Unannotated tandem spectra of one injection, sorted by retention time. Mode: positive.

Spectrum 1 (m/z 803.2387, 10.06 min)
117.0928 = 1; 157.1103 = 1; 226.9594 = 3; 233.1815 = 1; 244.1716 = 1; 380.2674 = 1; 389.2656 = 1; 438.3019 = 1; 467.3227 = 1; 496.3443 = 1; 496.8488 = 2; 505.3409 = 1; 525.3760 = 1; 525.8693 = 1; 554.3812 = 1; 621.4340 = 1; 641.4481 = 1; 737.5140 = 1; 744.8771 = 1; 745.1947 = 2; 800.0574 = 1; 800.2206 = 1; 800.5646 = 2; 801.0724 = 1; 801.5643 = 1; 803.2415 = 100

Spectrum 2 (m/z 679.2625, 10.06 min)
158.9660 = 3; 226.9563 = 4; 337.1128 = 49; 338.1158 = 9; 365.0862 = 3; 365.1453 = 100; 366.1489 = 23; 470.8162 = 2; 677.4783 = 9

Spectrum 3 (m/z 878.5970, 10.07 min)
226.9555 = 3; 265.9676 = 3; 843.5837 = 2; 844.0913 = 3; 844.6010 = 100; 845.1031 = 89; 845.6037 = 63; 846.1074 = 21; 846.6083 = 10

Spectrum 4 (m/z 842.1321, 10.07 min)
117.0932 = 26; 157.1090 = 22; 158.9665 = 13; 175.1361 = 18; 186.1282 = 29; 215.1506 = 21; 226.9573 = 100; 233.1821 = 14; 302.2124 = 13; 313.2086 = 16; 331.2167 = 11; 362.9316 = 35; 389.2581 = 25; 429.2952 = 11; 430.9257 = 18; 447.3034 = 37; 448.3044 = 13; 505.3447 = 48; 563.3896 = 40; 564.3961 = 12; 621.4332 = 41; 679.4691 = 46; 680.4772 = 19; 737.5171 = 32; 738.5280 = 13; 739.5191 = 10; 795.5635 = 21; 838.5528 = 11; 839.5844 = 29; 840.5854 = 14

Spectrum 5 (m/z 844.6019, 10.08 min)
175.1377 = 1; 447.3006 = 1; 505.3431 = 1; 563.3882 = 1; 621.4264 = 1; 737.5206 = 1; 795.5682 = 1; 844.6014 = 100

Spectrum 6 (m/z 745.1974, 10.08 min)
90.9782 = 1; 117.0936 = 1; 175.1374 = 1; 186.1316 = 1; 226.9584 = 3; 262.2593 = 4; 263.2589 = 1; 265.9695 = 2; 280.2665 = 1; 313.2058 = 1; 351.2315 = 1; 438.2987 = 1; 447.2981 = 1; 467.3180 = 2; 467.8214 = 2; 496.3453 = 1; 525.3596 = 2; 544.5239 = 1; 554.8914 = 1; 679.4916 = 1; 725.5121 = 4; 725.8453 = 5; 726.1840 = 2; 737.5160 = 1; 741.5187 = 3; 741.5942 = 1; 741.8416 = 4; 742.1741 = 3; 742.5101 = 2; 742.6310 = 1; 743.4728 = 1; 743.5294 = 1; 745.1954 = 100

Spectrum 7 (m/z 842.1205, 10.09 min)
117.0933 = 15; 157.1092 = 31; 175.1386 = 23; 186.1277 = 31; 226.9559 = 100; 294.9451 = 15; 362.9369 = 30; 389.2588 = 57; 430.9222 = 26; 447.2961 = 33; 505.3435 = 43; 506.3540 = 25; 563.3893 = 51; 621.4343 = 29; 679.4769 = 42; 737.5157 = 28; 795.5582 = 25; 796.5558 = 15; 838.2231 = 17; 838.5762 = 16; 838.8956 = 16; 839.5899 = 45; 840.6016 = 15

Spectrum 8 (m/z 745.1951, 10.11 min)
117.0928 = 1; 158.9674 = 1; 226.9574 = 2; 265.9709 = 1; 313.2049 = 1; 351.2339 = 1; 380.2554 = 1; 389.2588 = 1; 409.2755 = 1; 409.7755 = 1; 438.3024 = 2; 467.3185 = 2; 496.3357 = 1; 496.8358 = 1; 525.3676 = 1; 679.4681 = 1; 725.5085 = 2; 725.8431 = 2; 726.1851 = 2; 737.5174 = 1; 741.5082 = 1; 741.8413 = 3; 742.1773 = 2; 742.5287 = 1; 742.5997 = 1; 742.8486 = 1; 743.5240 = 1; 745.1965 = 100

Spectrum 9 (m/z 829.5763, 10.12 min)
158.9694 = 4; 216.9266 = 5; 226.9565 = 18; 352.9017 = 3; 354.9047 = 2; 362.9356 = 3; 420.8948 = 2; 447.3100 = 2; 488.8759 = 2; 621.4261 = 3; 679.4904 = 3; 737.5149 = 3; 802.9025 = 14; 803.1273 = 2; 803.2375 = 34; 803.5714 = 34; 803.9091 = 15; 804.2449 = 8; 804.5602 = 3; 805.2231 = 2; 825.5789 = 2; 826.0931 = 2; 826.3412 = 2; 826.5705 = 3; 827.8708 = 2; 829.5751 = 100

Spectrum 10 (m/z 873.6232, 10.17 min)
90.9791 = 1; 157.1003 = 1; 158.9694 = 1; 226.9564 = 4; 265.9680 = 1; 389.2588 = 1; 390.2730 = 1; 621.4288 = 1; 737.5173 = 1; 795.5540 = 1; 803.9122 = 1; 844.6028 = 4; 845.0992 = 3; 871.6279 = 2; 873.6217 = 100

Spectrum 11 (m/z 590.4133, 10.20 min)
142.9440 = 2; 158.9669 = 1; 184.8918 = 2; 216.9281 = 2; 226.9632 = 1; 252.8849 = 2; 320.8694 = 1; 519.2643 = 1; 563.3915 = 1; 587.5579 = 6; 588.4172 = 1; 588.5642 = 4; 590.4142 = 100

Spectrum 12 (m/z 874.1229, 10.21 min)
186.1295 = 1; 226.9560 = 2; 447.3027 = 1; 563.3919 = 1; 621.4316 = 1; 679.4767 = 1; 737.5085 = 1; 844.6025 = 1; 845.1019 = 1; 872.6124 = 4; 874.1232 = 100

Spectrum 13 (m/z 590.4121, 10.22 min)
129.9880 = 1; 142.9409 = 1; 158.9704 = 1; 216.9221 = 1; 226.9550 = 1; 252.8825 = 1; 320.8677 = 1; 496.3586 = 1; 503.3375 = 1; 505.3440 = 1; 519.2778 = 1; 587.4949 = 1; 587.5638 = 5; 588.5694 = 2; 588.7463 = 1; 590.4135 = 100

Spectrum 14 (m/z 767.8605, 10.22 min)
137.1098 = 2; 158.9683 = 4; 226.9571 = 37; 265.9701 = 2; 294.9434 = 4; 362.9363 = 8; 430.9214 = 5; 447.3062 = 3; 706.1562 = 4; 744.5160 = 2; 744.8596 = 85; 745.0605 = 3; 745.1159 = 5; 745.1937 = 100; 745.5278 = 59; 745.7611 = 3; 745.8627 = 26; 746.2020 = 14; 746.5377 = 6; 746.8554 = 3; 764.2036 = 3; 764.5483 = 3; 764.8328 = 2; 765.1813 = 6; 765.5285 = 7; 765.6005 = 4; 765.8472 = 5; 766.2020 = 3

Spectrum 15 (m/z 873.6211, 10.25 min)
175.1366 = 1; 226.9575 = 1; 447.2999 = 1; 563.3903 = 1; 621.4301 = 1; 737.5154 = 1; 853.6006 = 1; 873.6219 = 100

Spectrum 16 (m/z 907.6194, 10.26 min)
158.9673 = 2; 226.9561 = 11; 294.9482 = 3; 362.9352 = 5; 430.9277 = 5; 498.9043 = 3; 872.6123 = 3; 873.1134 = 5; 873.6203 = 97; 873.9228 = 3; 874.1240 = 100; 874.6232 = 47; 875.1251 = 21; 875.6270 = 7

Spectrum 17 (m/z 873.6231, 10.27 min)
117.0938 = 1; 389.2612 = 1; 505.3423 = 1; 563.3920 = 1; 621.4326 = 1; 679.4739 = 1; 737.5146 = 1; 873.6229 = 100

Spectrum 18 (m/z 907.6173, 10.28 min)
226.9565 = 8; 362.9327 = 5; 430.9221 = 5; 498.9090 = 2; 872.6153 = 3; 873.1257 = 3; 873.6229 = 100; 874.1257 = 96; 874.6248 = 58; 875.1213 = 25; 875.6246 = 7; 903.6487 = 2

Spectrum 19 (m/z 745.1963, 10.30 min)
158.9681 = 1; 226.9569 = 2; 265.9695 = 1; 371.2465 = 1; 380.2579 = 1; 409.2760 = 1; 438.2963 = 2; 438.7997 = 1; 447.3042 = 1; 467.3177 = 1; 467.8241 = 1; 496.3407 = 2; 496.8421 = 1; 505.3451 = 1; 525.3612 = 1; 525.8666 = 1; 554.3852 = 1; 621.4290 = 1; 679.4783 = 1; 737.5129 = 1; 741.4963 = 1; 745.1954 = 100

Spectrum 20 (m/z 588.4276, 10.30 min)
158.9676 = 65; 161.0232 = 39; 216.9251 = 52; 226.9564 = 98; 305.1823 = 40; 313.2079 = 37; 322.8725 = 37; 389.2553 = 68; 409.2831 = 42; 447.2980 = 100; 467.3212 = 44; 505.3283 = 41; 585.8672 = 43; 588.4319 = 39

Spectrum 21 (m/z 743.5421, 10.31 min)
158.9673 = 30; 186.1286 = 45; 226.9532 = 100; 233.1822 = 34; 265.9693 = 90; 351.2358 = 66; 380.2508 = 40; 409.2785 = 75; 438.2981 = 77; 438.7971 = 39; 447.3014 = 37; 467.3164 = 46; 467.8236 = 40; 496.3400 = 58; 496.8419 = 40; 505.3503 = 40; 525.8619 = 40; 554.3779 = 37; 554.8853 = 52; 563.3908 = 32; 679.4678 = 58; 737.5187 = 63; 739.7670 = 32; 740.5059 = 37; 740.7255 = 36; 740.8439 = 30; 740.9897 = 32; 741.1735 = 69; 741.4431 = 30; 741.5040 = 39

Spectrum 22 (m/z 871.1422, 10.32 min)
117.0934 = 55; 157.1058 = 36; 157.1242 = 34; 175.1374 = 56; 186.1274 = 47; 215.1508 = 41; 226.9567 = 66; 233.1772 = 27; 244.1692 = 25; 265.9698 = 27; 302.2196 = 27; 313.2026 = 23; 331.2213 = 38; 389.2576 = 63; 447.3062 = 68; 505.3434 = 83; 563.3885 = 54; 621.4322 = 80; 622.4355 = 41; 679.4711 = 100; 680.4761 = 42; 737.5198 = 48; 795.5574 = 46; 853.5958 = 51; 868.6074 = 36; 868.9167 = 51; 869.6077 = 27

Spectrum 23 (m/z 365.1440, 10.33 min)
90.9786 = 66; 105.0366 = 4; 158.9680 = 53; 226.9565 = 12; 243.1044 = 6; 363.2264 = 6; 365.1429 = 100

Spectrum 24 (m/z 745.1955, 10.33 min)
226.9553 = 2; 265.9660 = 1; 380.2554 = 1; 380.7579 = 1; 389.2574 = 1; 409.2734 = 1; 409.7737 = 1; 438.3011 = 1; 467.3181 = 1; 467.8177 = 1; 496.3410 = 1; 496.8375 = 1; 525.3618 = 1; 554.3878 = 1; 621.4351 = 1; 679.4788 = 1; 737.5174 = 1; 738.5229 = 1; 741.5058 = 1; 745.1959 = 100

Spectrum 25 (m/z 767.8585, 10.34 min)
158.9683 = 6; 226.9566 = 29; 294.9474 = 3; 362.9342 = 10; 430.9248 = 4; 699.5079 = 8; 700.5048 = 2; 744.8607 = 89; 745.0860 = 3; 745.1971 = 100; 745.3473 = 3; 745.4186 = 3; 745.5305 = 83; 745.6086 = 2; 745.8633 = 32; 746.1993 = 23; 746.5139 = 8; 746.8577 = 3; 764.0335 = 2; 764.2090 = 10; 764.2850 = 3; 764.5444 = 9; 764.8712 = 6; 765.2163 = 2; 765.5372 = 7; 765.8619 = 2

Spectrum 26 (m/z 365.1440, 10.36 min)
90.9782 = 72; 158.9669 = 49; 161.0238 = 4; 226.9581 = 24; 243.1041 = 11; 365.1430 = 100

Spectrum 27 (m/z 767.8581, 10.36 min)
90.9763 = 2; 158.9670 = 8; 216.9281 = 3; 226.9567 = 31; 294.9409 = 3; 362.9367 = 7; 430.9196 = 5; 699.5005 = 6; 700.4974 = 4; 744.8599 = 100; 745.0151 = 4; 745.1961 = 94; 745.5297 = 80; 745.8649 = 46; 746.1982 = 19; 746.5262 = 5; 752.5024 = 2; 764.0029 = 2; 764.2036 = 6; 764.5435 = 8; 764.8820 = 5; 765.2090 = 4; 765.5414 = 6; 765.8690 = 5; 766.2003 = 3

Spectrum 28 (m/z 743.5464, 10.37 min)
158.9687 = 28; 216.9286 = 22; 226.9561 = 68; 265.9683 = 73; 380.2450 = 26; 389.2591 = 50; 409.2703 = 31; 438.2983 = 57; 447.3048 = 26; 467.3185 = 26; 467.8222 = 25; 496.3439 = 49; 525.3534 = 36; 554.8793 = 25; 563.3763 = 24; 621.4211 = 23; 679.4777 = 32; 737.5126 = 30; 738.5222 = 24; 740.1775 = 22; 740.8343 = 65; 740.9872 = 22; 741.1699 = 100; 741.2392 = 31; 741.5084 = 94; 741.7637 = 21; 741.8336 = 30

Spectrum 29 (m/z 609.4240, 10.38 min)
90.9775 = 3; 129.9922 = 3; 148.0019 = 2; 158.9675 = 4; 197.9775 = 5; 200.9577 = 3; 216.9281 = 3; 226.9573 = 10; 265.9690 = 5; 270.9795 = 2; 337.1118 = 4; 438.2962 = 3; 590.0825 = 3; 590.4121 = 7; 590.7570 = 3; 606.4440 = 2; 609.4268 = 100

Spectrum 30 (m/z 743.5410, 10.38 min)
158.9664 = 31; 226.9572 = 70; 265.9679 = 96; 313.2079 = 36; 380.2559 = 41; 380.7530 = 24; 409.2763 = 57; 409.7738 = 34; 438.2997 = 47; 438.7978 = 43; 447.2981 = 25; 467.3159 = 31; 467.8270 = 29; 496.3416 = 43; 496.8439 = 40; 525.3614 = 36; 554.3807 = 32; 583.9120 = 30; 621.4293 = 28; 679.4737 = 38; 737.5228 = 27; 740.2512 = 31; 740.8395 = 55; 740.9915 = 52; 741.1701 = 100; 741.2441 = 37; 741.5052 = 79; 741.7407 = 29; 741.8351 = 39; 742.0148 = 29

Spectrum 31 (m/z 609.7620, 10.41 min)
90.9738 = 1; 129.9914 = 1; 132.9911 = 1; 135.0054 = 1; 158.9677 = 2; 200.9524 = 1; 216.9303 = 2; 226.9536 = 2; 268.9693 = 1; 270.9843 = 1; 342.2259 = 1; 505.3436 = 1; 563.3936 = 1; 590.0875 = 1; 590.4139 = 1; 606.4257 = 1; 607.3964 = 1; 607.9257 = 2; 608.1732 = 3; 609.7608 = 100

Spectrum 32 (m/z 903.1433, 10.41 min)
157.1101 = 1; 158.9692 = 1; 226.9556 = 4; 337.1124 = 1; 362.9297 = 2; 389.2586 = 1; 430.9263 = 3; 447.3041 = 1; 498.9109 = 1; 737.5123 = 1; 745.1813 = 1; 853.5956 = 1; 873.6221 = 5; 873.9855 = 1; 874.1276 = 2; 874.6289 = 2; 901.5005 = 1; 901.6232 = 4; 903.1442 = 100

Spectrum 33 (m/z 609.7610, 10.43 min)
90.9775 = 1; 158.9680 = 1; 216.9286 = 1; 226.9561 = 1; 389.2569 = 1; 563.3871 = 1; 590.0764 = 1; 607.9271 = 2; 608.1773 = 2; 609.7608 = 100

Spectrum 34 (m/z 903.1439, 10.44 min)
226.9557 = 2; 362.9348 = 1; 430.9283 = 1; 447.2960 = 1; 621.4288 = 1; 737.5082 = 1; 873.6164 = 1; 874.6252 = 1; 901.6344 = 5; 903.1439 = 100

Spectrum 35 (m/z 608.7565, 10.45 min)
90.9786 = 10; 129.9885 = 26; 158.9678 = 26; 197.9785 = 15; 216.9254 = 10; 226.9590 = 26; 265.9685 = 28; 389.2616 = 8; 409.2772 = 9; 447.3055 = 14; 563.3915 = 12; 605.4289 = 18; 606.4720 = 9; 608.7551 = 100

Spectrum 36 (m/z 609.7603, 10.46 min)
226.9566 = 1; 447.3057 = 1; 609.7613 = 100

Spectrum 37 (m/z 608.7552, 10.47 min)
90.9765 = 8; 117.0938 = 15; 129.9899 = 12; 200.9567 = 14; 226.9582 = 24; 265.9702 = 27; 337.1096 = 14; 438.8024 = 10; 447.3019 = 15; 467.3267 = 9; 496.3430 = 10; 505.3414 = 9; 563.3954 = 14; 564.3853 = 8; 605.4501 = 9; 606.4394 = 9; 608.7597 = 100

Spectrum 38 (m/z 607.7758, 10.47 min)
90.9772 = 30; 129.9911 = 59; 158.9682 = 29; 226.9559 = 77; 265.9689 = 100; 313.2019 = 19; 351.7316 = 22; 389.2615 = 27; 438.2958 = 26; 447.3044 = 34; 467.3220 = 27; 505.3527 = 22; 563.3887 = 31; 605.4354 = 32

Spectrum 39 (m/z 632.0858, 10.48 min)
90.9782 = 17; 158.9682 = 39; 226.9573 = 100; 227.9588 = 6; 294.9411 = 4; 362.9371 = 11; 609.2951 = 3; 609.3585 = 3; 609.4264 = 93; 609.7596 = 96; 610.0104 = 3; 610.0938 = 48; 610.4290 = 26; 610.7607 = 7; 629.1088 = 3; 629.4743 = 4; 629.5172 = 3

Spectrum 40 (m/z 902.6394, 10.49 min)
226.9587 = 1; 362.9324 = 1; 430.9215 = 1; 447.3032 = 1; 505.3463 = 1; 563.3883 = 1; 621.4286 = 1; 679.4744 = 1; 737.5212 = 1; 795.5611 = 1; 902.6429 = 100

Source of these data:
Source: Homo sapiens
MS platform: impact
Sample: method: C18 RP-UHPLC, positive mode, Bruker Maxis Impact; material: Urine
Title: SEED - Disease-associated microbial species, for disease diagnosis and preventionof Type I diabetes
